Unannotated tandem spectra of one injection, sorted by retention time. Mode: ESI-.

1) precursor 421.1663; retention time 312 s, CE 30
Ion m/z;rel. int.
61.9887;35
76.0704;18
77.8887;17
227.9117;18
349.1789;25
421.1637;100

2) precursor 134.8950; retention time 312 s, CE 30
Ion m/z;rel. int.
134.0475;2
134.8675;6
134.8951;100
134.9167;1
134.9222;1
134.9398;1
135.0316;1

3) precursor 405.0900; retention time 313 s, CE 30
Ion m/z;rel. int.
80.9860;27
99.2532;29
176.7622;32
226.9885;100
269.0359;99

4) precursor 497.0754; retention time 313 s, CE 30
Ion m/z;rel. int.
78.7385;87
89.3077;82
93.8319;83
105.1341;79
113.4544;80
132.7662;74
193.3296;69
259.8326;76
274.8819;100
347.4630;92

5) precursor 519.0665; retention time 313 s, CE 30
Ion m/z;rel. int.
65.9806;100
107.0177;79
165.8865;75
256.0691;80

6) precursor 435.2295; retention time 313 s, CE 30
Ion m/z;rel. int.
55.0808;3
209.8172;3
321.0820;5
323.1058;9
335.1410;51
335.1904;4
336.1483;6
351.0889;15
351.1378;11
359.1677;7
362.1208;5
366.1612;6
377.1043;100
378.1077;9
389.1429;6
392.1285;51
393.1347;10
404.1644;25
405.1284;5
405.1825;19
420.1582;25

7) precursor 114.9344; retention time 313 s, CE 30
Ion m/z;rel. int.
48.1549;3
59.2806;3
111.2351;3
114.9345;100

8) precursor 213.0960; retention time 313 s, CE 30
Ion m/z;rel. int.
49.0856;25
84.9758;33
123.5433;26
124.6965;27
177.9040;42
213.0968;100

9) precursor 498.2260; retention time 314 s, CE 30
Ion m/z;rel. int.
67.9812;45
79.0415;51
92.0196;47
299.0840;57
335.1412;100
366.1611;90

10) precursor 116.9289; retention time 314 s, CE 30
Ion m/z;rel. int.
73.0298;1
99.9261;2
116.9290;100

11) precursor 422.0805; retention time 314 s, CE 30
Ion m/z;rel. int.
61.9886;100
196.1744;27
391.3349;24

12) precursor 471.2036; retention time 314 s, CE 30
Ion m/z;rel. int.
61.8871;33
62.2090;30
62.6368;30
84.7255;37
127.1102;33
471.2096;100

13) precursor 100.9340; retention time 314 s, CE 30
Ion m/z;rel. int.
57.0347;1
59.0139;2
73.0298;4
100.9339;100

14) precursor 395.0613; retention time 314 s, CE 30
Ion m/z;rel. int.
51.6029;70
88.4808;82
90.4634;73
116.9292;100
142.9690;72
165.6580;68
196.8365;62

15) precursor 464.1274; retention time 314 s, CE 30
Ion m/z;rel. int.
61.9885;100
71.6311;11
91.9346;11
153.3805;12

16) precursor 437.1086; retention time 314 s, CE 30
Ion m/z;rel. int.
213.8396;7
269.0342;100
284.0749;8
324.1056;9
335.1420;18
336.1439;63
352.1397;13
367.1614;20
368.1280;11
379.1201;82
394.1422;35
395.1434;9
401.1336;10
406.1825;22
407.1863;27
419.3658;17
422.1765;29
434.7916;7

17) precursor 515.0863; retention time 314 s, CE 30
Ion m/z;rel. int.
56.9270;6
59.8898;6
71.9003;6
347.0120;100
348.0109;7
354.7918;6
461.1017;21

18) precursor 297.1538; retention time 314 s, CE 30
Ion m/z;rel. int.
278.8217;19
297.1546;100

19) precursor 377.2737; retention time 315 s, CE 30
Ion m/z;rel. int.
62.0659;18
116.9289;100
158.9892;15
294.0589;15
358.8494;32

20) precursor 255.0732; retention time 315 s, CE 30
Ion m/z;rel. int.
76.4134;100
84.2786;96
106.0704;90
145.1056;95
188.3521;85

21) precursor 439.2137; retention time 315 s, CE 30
Ion m/z;rel. int.
228.1177;9
242.2827;9
341.9211;11
424.1875;15
439.2166;100

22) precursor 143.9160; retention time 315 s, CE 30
Ion m/z;rel. int.
99.9261;100
100.9343;28
143.9166;26

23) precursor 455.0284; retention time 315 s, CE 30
Ion m/z;rel. int.
189.8087;31
336.2433;31
355.1342;30
384.1618;31
391.2358;100
409.2459;82

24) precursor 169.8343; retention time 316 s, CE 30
Ion m/z;rel. int.
86.9587;14
125.0247;79
132.8682;42
134.8656;100
169.8344;29

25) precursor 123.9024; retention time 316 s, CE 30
Ion m/z;rel. int.
40.3216;5
48.4741;6
112.3534;7
123.9025;100

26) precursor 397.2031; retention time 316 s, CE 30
Ion m/z;rel. int.
75.0867;37
118.8977;42
240.1549;45
353.2151;100
397.2059;65

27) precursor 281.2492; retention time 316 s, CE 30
Ion m/z;rel. int.
280.2376;1
281.2494;100

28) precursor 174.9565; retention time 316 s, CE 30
Ion m/z;rel. int.
44.9985;25
118.9671;12
130.0593;10
146.9617;100

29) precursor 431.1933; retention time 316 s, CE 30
Ion m/z;rel. int.
116.9286;14
162.9171;20
178.9122;33
413.1833;21
431.1930;100

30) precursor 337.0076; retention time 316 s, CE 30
Ion m/z;rel. int.
75.8216;17
284.7404;20
304.9822;100

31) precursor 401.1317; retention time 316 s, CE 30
Ion m/z;rel. int.
96.9966;4
200.1030;6
220.2565;4
269.0346;100
270.0359;6

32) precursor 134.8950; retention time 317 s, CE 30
Ion m/z;rel. int.
134.0477;2
134.8675;6
134.8951;100
134.9166;1
134.9221;1
134.9396;1
135.0314;1

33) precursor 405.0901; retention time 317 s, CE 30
Ion m/z;rel. int.
61.9887;49
62.8835;24
226.9883;100
269.0354;89
316.0175;27

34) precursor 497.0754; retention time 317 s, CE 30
Ion m/z;rel. int.
249.7160;67
335.1454;79
392.3930;70
461.0995;100

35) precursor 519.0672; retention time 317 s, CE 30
Ion m/z;rel. int.
71.4539;95
79.0938;100
118.3400;86
203.8748;91
265.8110;98

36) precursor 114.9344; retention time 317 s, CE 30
Ion m/z;rel. int.
61.0875;4
71.0140;4
114.9346;100

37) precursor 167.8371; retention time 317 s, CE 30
Ion m/z;rel. int.
126.9018;13
128.8872;14
132.8684;100
167.8369;31

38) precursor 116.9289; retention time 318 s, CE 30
Ion m/z;rel. int.
73.0300;1
99.9261;2
116.9289;100

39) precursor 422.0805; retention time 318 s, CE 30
Ion m/z;rel. int.
56.9058;16
61.0422;17
61.9886;100
116.8609;16
193.7948;18
303.1258;21
336.9961;16

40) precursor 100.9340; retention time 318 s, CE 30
Ion m/z;rel. int.
57.0347;1
59.0139;1
73.0297;3
100.9339;100

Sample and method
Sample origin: Chryseobacterium timonianum
MS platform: Thermo Orbitrap Exploris 120
Sample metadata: group: psychrophile; treatment: psychrophilic isolate inoculated, 6.5 C for 10 days; material: sterilized milk culture; method: negative ion mode; strain: isolate C5; chromatography: Reversed phase; ACQUITY UPLC HSS T3 (150 x 2.1mm,1.8um)
Study: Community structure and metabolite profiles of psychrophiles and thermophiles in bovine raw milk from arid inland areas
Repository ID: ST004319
